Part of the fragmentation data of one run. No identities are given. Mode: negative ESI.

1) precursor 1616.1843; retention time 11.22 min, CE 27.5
mz <- c(279.233, 283.264, 770.571, 280.237, 771.575, 284.268, 508.342, 168.045)
intensity <- c(100, 34, 24, 21, 19, 8, 5, 2)

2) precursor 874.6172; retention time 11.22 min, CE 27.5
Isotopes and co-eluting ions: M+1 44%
mz <- c(89.025, 279.233, 91.975, 283.265, 682.491)
intensity <- c(100, 18, 9, 7, 2)

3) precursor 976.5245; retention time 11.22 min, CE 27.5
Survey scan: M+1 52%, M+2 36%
mz <- c(146.940, 102.950, 190.930, 91.974, 390.978, 815.918, 687.083, 572.003, 181.831)
intensity <- c(100, 37, 31, 30, 9, 9, 9, 9, 9)

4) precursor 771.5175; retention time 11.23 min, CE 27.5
mz <- c(279.233, 280.237, 283.264, 284.268, 168.044, 224.070, 509.344, 91.975, 508.340)
intensity <- c(100, 67, 34, 21, 5, 4, 3, 2, 2)

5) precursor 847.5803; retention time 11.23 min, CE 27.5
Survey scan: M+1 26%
mz <- c(61.988, 279.234, 280.235, 91.972, 91.978, 514.417, 207.204, 274.694, 59.926, 60.948, 69.939)
intensity <- c(100, 15, 13, 11, 10, 5, 5, 5, 5, 4, 4)

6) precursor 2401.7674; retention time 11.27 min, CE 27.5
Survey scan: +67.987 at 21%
mz <- c(279.233, 770.572, 283.264, 771.576, 280.236, 508.340, 284.268)
intensity <- c(100, 47, 32, 9, 8, 6, 2)

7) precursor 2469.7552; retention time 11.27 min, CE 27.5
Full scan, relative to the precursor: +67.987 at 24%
mz <- c(279.233, 770.569, 283.264, 2422.897, 1326.811, 736.708, 1052.332, 709.213, 309.155, 255.507, 184.743, 182.714, 171.385)
intensity <- c(100, 59, 30, 15, 15, 13, 13, 11, 11, 9, 7, 7, 7)

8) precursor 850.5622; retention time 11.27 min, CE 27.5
mz <- c(329.249, 91.977, 283.265, 285.260, 91.971, 527.520, 340.268, 83.973)
intensity <- c(100, 92, 65, 28, 27, 15, 12, 12)

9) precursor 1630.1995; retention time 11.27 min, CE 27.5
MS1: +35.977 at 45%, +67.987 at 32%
mz <- c(279.234, 283.264, 770.581, 1033.893, 576.291, 771.578, 280.237, 586.609, 218.117, 137.265, 128.324)
intensity <- c(100, 38, 20, 17, 16, 16, 14, 13, 10, 10, 8)

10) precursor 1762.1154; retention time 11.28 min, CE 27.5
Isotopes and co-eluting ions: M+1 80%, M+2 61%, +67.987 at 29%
mz <- c(1374.370, 1356.183, 618.073, 437.464, 297.233, 370.655, 231.898, 146.940, 206.112, 188.492, 141.156, 121.034)
intensity <- c(100, 95, 81, 73, 59, 59, 57, 57, 56, 54, 43, 39)

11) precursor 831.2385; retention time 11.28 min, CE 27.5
mz <- c(279.233, 283.264, 280.237, 284.268, 508.340, 770.572, 168.044, 224.069)
intensity <- c(100, 35, 21, 7, 4, 4, 3, 2)

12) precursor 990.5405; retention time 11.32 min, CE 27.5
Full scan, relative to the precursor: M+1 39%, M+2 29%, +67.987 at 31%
mz <- c(160.955, 91.975, 116.966, 204.945, 327.342, 768.310, 130.831, 462.088)
intensity <- c(100, 100, 44, 36, 22, 21, 20, 20)

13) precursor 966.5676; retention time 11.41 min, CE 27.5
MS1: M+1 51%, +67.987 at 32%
mz <- c(112.987, 91.973, 852.854, 180.974, 959.729, 853.294, 238.907, 174.120, 179.949, 264.977, 83.076, 102.064)
intensity <- c(100, 9, 4, 3, 3, 3, 3, 3, 2, 2, 2, 2)

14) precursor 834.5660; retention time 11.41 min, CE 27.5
mz <- c(303.233, 283.266, 327.232, 280.237, 279.234, 480.310, 281.239, 91.973, 766.539, 259.243, 284.267, 524.331, 140.013, 285.270, 282.242, 91.979, 196.039, 59.014)
intensity <- c(100, 43, 14, 11, 9, 7, 7, 6, 6, 5, 5, 4, 4, 4, 3, 3, 3, 3)

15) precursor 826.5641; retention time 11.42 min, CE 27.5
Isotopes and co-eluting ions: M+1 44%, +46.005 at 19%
mz <- c(303.233, 91.974, 255.233, 305.251, 91.979, 317.092, 600.603, 209.075, 691.754, 101.936, 58.980)
intensity <- c(100, 79, 73, 43, 40, 22, 21, 20, 20, 18, 17)

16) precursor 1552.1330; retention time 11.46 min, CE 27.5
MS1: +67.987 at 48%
mz <- c(303.233, 283.264, 304.237, 767.544, 284.267, 1371.245, 619.887, 543.982, 669.494, 345.996, 171.990, 179.484)
intensity <- c(100, 40, 25, 15, 14, 12, 8, 8, 7, 7, 7, 7)

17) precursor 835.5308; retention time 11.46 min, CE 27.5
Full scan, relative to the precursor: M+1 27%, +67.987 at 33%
mz <- c(303.234, 304.236, 283.266, 91.977, 327.236, 284.271, 328.237, 624.823, 357.085, 243.882, 128.024, 637.346, 65.987, 115.085, 93.873)
intensity <- c(100, 93, 64, 49, 24, 24, 19, 14, 13, 13, 12, 12, 11, 11, 10)

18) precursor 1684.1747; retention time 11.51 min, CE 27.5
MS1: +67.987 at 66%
mz <- c(279.233, 1200.600, 520.218, 417.107, 679.192, 380.852, 319.793, 225.451, 228.692, 225.726, 193.086)
intensity <- c(100, 80, 74, 73, 72, 68, 57, 54, 52, 48, 45)

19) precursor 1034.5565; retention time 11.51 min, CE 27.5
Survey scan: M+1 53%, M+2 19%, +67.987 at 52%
mz <- c(112.987, 91.977, 180.974, 598.251, 746.946, 239.788, 127.901)
intensity <- c(100, 13, 5, 4, 4, 3, 3)

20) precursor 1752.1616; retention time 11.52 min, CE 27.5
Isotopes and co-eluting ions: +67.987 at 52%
mz <- c(368.906, 365.956, 272.024)
intensity <- c(100, 97, 74)

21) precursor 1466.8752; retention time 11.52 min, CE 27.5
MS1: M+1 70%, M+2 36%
mz <- c(306.083, 375.218, 728.178, 612.447, 1189.892, 270.888, 407.757, 394.687, 343.911, 101.886, 347.871)
intensity <- c(100, 53, 46, 46, 45, 44, 42, 42, 40, 40, 38)

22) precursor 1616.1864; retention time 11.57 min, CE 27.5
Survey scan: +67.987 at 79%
mz <- c(279.233, 770.572, 283.267, 928.744, 508.340, 267.851, 403.560, 270.918, 252.094, 116.448)
intensity <- c(100, 33, 20, 8, 8, 6, 6, 6, 6, 4)

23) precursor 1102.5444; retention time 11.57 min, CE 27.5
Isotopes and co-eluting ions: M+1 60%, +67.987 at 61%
mz <- c(112.987, 91.974, 180.974, 248.962, 955.423, 690.976, 380.845)
intensity <- c(100, 33, 21, 11, 9, 9, 7)

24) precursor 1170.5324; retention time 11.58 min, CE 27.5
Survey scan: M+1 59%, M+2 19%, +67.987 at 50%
mz <- c(91.975, 112.987, 521.776, 198.087, 568.632, 248.962, 387.751, 96.938, 262.258, 103.039)
intensity <- c(100, 87, 19, 17, 17, 17, 16, 15, 15, 14)

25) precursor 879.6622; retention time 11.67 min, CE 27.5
mz <- c(819.639, 168.044, 283.264, 78.960, 329.249, 91.972, 91.978, 279.233, 563.135, 273.225, 91.075, 213.840)
intensity <- c(100, 54, 15, 12, 12, 11, 10, 9, 7, 6, 6, 6)

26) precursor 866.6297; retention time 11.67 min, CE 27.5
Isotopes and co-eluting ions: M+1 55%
mz <- c(331.265, 492.346, 806.604, 91.973, 91.979, 287.275, 474.339, 787.433)
intensity <- c(100, 8, 7, 6, 4, 3, 2, 2)

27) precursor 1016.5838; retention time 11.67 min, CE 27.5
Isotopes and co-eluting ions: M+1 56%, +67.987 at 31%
mz <- c(112.987, 91.976, 91.971, 892.109, 472.043, 70.959, 180.976, 216.758)
intensity <- c(100, 14, 5, 4, 3, 3, 3, 3)

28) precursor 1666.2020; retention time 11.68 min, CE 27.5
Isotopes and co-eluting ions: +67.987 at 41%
mz <- c(279.232, 283.265, 329.249, 821.592, 770.574, 771.574, 280.239, 285.262, 825.596, 294.214, 610.499, 583.445, 279.347, 299.561, 171.691, 188.299, 146.265)
intensity <- c(100, 78, 55, 24, 22, 20, 18, 15, 14, 13, 12, 12, 11, 10, 9, 9, 8)

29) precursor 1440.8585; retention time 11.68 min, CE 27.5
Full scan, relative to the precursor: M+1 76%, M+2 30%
mz <- c(306.084, 1440.843, 1133.762, 606.591, 1402.293, 491.695, 762.400, 158.047, 256.313, 576.624)
intensity <- c(100, 92, 39, 25, 23, 22, 22, 21, 20, 19)

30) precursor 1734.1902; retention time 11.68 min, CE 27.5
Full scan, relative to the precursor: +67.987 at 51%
mz <- c(963.280, 587.508, 959.072, 526.030, 685.942, 358.572, 449.385, 182.555, 145.226)
intensity <- c(100, 84, 83, 77, 73, 73, 67, 49, 44)

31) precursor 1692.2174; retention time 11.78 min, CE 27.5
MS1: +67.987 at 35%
mz <- c(305.249, 283.265, 329.248, 306.253, 796.589, 820.588, 821.592, 508.342, 284.268, 330.252, 797.589, 285.260, 1511.726, 1242.214, 760.813, 746.410, 1248.173, 606.539, 487.003, 930.413, 168.044, 224.070, 344.899, 490.331, 305.097, 278.842, 264.056, 147.952)
intensity <- c(100, 68, 57, 27, 19, 17, 16, 15, 13, 13, 12, 9, 5, 5, 5, 5, 5, 5, 5, 5, 4, 4, 4, 4, 4, 3, 3, 3)

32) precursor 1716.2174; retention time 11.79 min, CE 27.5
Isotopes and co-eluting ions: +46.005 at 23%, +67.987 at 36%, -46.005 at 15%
mz <- c(329.249, 283.265, 820.585, 285.259, 330.252, 821.589, 508.343, 284.269, 168.044, 286.264, 922.443, 1103.663, 594.096, 224.069, 490.332, 266.921, 308.824, 164.730, 152.557)
intensity <- c(100, 50, 31, 24, 20, 18, 13, 7, 5, 4, 3, 3, 3, 3, 3, 3, 3, 2, 2)

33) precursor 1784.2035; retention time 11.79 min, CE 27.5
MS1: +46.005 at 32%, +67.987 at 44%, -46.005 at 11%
mz <- c(329.250, 820.594, 628.291, 803.094, 421.654, 728.276, 359.555, 320.627, 307.713, 190.261, 283.263, 123.570, 149.057, 215.858, 158.014, 206.885, 204.123, 167.886)
intensity <- c(100, 88, 60, 55, 55, 54, 47, 47, 43, 42, 40, 38, 37, 37, 36, 36, 36, 35)

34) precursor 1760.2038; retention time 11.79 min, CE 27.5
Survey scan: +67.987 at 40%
mz <- c(283.265, 790.393, 1471.635, 640.237, 268.412, 248.011, 236.062, 246.755, 170.315, 134.718, 135.058, 150.428)
intensity <- c(100, 79, 73, 59, 55, 51, 45, 43, 43, 42, 36, 35)

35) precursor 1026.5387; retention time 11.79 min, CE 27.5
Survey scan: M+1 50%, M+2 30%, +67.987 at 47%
mz <- c(91.978, 146.940, 91.971, 483.881, 584.299, 400.659, 102.950)
intensity <- c(100, 38, 35, 17, 16, 15, 15)

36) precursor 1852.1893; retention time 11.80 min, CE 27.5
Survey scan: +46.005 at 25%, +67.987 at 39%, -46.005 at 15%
mz <- c(1780.927, 915.749, 686.139, 626.571, 590.449, 264.948, 136.841)
intensity <- c(100, 84, 80, 76, 71, 58, 47)

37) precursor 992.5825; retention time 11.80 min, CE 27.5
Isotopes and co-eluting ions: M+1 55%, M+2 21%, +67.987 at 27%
mz <- c(112.987, 91.973, 91.979, 903.436, 561.598, 386.908, 289.794)
intensity <- c(100, 15, 14, 8, 7, 7, 7)

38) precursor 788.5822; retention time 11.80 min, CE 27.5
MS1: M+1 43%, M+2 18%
mz <- c(281.249, 91.974, 255.234, 728.562, 698.409, 92.925, 111.976, 112.883, 440.439, 140.173, 62.061)
intensity <- c(100, 22, 14, 10, 7, 6, 6, 6, 6, 6, 5)

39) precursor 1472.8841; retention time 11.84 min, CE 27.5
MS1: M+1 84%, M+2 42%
mz <- c(1472.874, 306.083, 207.075, 118.067)
intensity <- c(100, 57, 43, 32)

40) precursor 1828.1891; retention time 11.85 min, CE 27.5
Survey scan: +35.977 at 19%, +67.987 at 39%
mz <- c(1181.583, 725.504, 327.916, 257.344, 570.459, 473.459, 399.289, 297.030, 201.938, 204.670, 217.146)
intensity <- c(100, 79, 73, 71, 68, 68, 64, 59, 55, 52, 52)

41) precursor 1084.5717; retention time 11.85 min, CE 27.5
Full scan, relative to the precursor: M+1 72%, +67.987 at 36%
mz <- c(112.987, 91.975, 1053.242, 273.017, 309.256)
intensity <- c(100, 16, 8, 7, 6)

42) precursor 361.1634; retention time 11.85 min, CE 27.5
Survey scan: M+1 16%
mz <- c(236.106, 221.155, 91.974, 293.177, 82.051, 242.852, 76.897)
intensity <- c(100, 74, 40, 31, 8, 8, 6)

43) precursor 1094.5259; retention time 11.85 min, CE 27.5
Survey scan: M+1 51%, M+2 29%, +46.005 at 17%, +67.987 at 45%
mz <- c(91.974, 146.941, 190.930, 447.235, 599.199, 544.119, 347.294, 288.781, 444.014, 118.155)
intensity <- c(100, 44, 23, 21, 21, 21, 21, 21, 19, 18)

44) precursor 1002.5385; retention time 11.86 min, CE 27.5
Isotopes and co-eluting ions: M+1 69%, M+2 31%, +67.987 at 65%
mz <- c(91.976, 146.941, 246.770, 86.889)
intensity <- c(100, 33, 19, 18)

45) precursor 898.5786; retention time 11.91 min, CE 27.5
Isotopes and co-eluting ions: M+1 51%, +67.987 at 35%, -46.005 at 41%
mz <- c(112.987, 91.976, 757.926, 511.618, 706.640, 164.961)
intensity <- c(100, 59, 14, 14, 13, 11)

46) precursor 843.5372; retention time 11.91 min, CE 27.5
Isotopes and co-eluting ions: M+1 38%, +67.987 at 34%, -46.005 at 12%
mz <- c(91.978, 328.237, 327.234, 91.971, 465.320, 283.246, 775.543, 783.643, 557.928, 292.761, 164.869, 70.918)
intensity <- c(100, 87, 66, 59, 50, 44, 43, 39, 36, 35, 32, 31)

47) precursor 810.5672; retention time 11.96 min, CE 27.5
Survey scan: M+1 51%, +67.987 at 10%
mz <- c(303.233, 259.244, 91.978, 810.562, 279.233, 91.972, 524.336, 303.267, 260.969, 282.104, 405.272, 411.421, 182.961, 272.908, 197.139, 69.941, 174.996, 120.892)
intensity <- c(100, 14, 11, 7, 6, 6, 6, 5, 3, 3, 3, 3, 3, 3, 3, 3, 3, 3)

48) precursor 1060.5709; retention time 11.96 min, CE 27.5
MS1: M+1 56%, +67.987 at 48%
mz <- c(112.987, 91.973, 91.979, 700.972, 746.949)
intensity <- c(100, 33, 15, 9, 8)

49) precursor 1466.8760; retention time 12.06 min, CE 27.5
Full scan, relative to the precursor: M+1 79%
mz <- c(1466.867, 306.084, 956.720, 945.830, 1343.891, 138.179, 153.140)
intensity <- c(100, 76, 35, 30, 29, 25, 24)

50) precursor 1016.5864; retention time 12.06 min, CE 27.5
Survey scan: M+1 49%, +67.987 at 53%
mz <- c(112.987, 91.977, 567.187, 418.349, 599.228, 141.082, 158.066)
intensity <- c(100, 45, 13, 12, 12, 10, 9)

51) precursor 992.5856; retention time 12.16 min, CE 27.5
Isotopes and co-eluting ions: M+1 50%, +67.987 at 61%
mz <- c(112.987, 91.977, 734.212, 566.523, 968.639, 135.849, 268.797, 305.945)
intensity <- c(100, 30, 9, 8, 7, 7, 7, 6)

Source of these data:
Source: Mus musculus
Instrument: Thermo Q Exactive Orbitrap
Study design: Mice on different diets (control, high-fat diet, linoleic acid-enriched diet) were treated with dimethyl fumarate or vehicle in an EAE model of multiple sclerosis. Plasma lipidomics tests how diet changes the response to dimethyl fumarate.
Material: blood plasma
Treatment: dimethyl fumarate
Medium: high-fat diet
This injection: chromatography: Reversed phase; Thermo Acclaim C30 (150 x 2.1mm,3um); sample source: Plasma
Title: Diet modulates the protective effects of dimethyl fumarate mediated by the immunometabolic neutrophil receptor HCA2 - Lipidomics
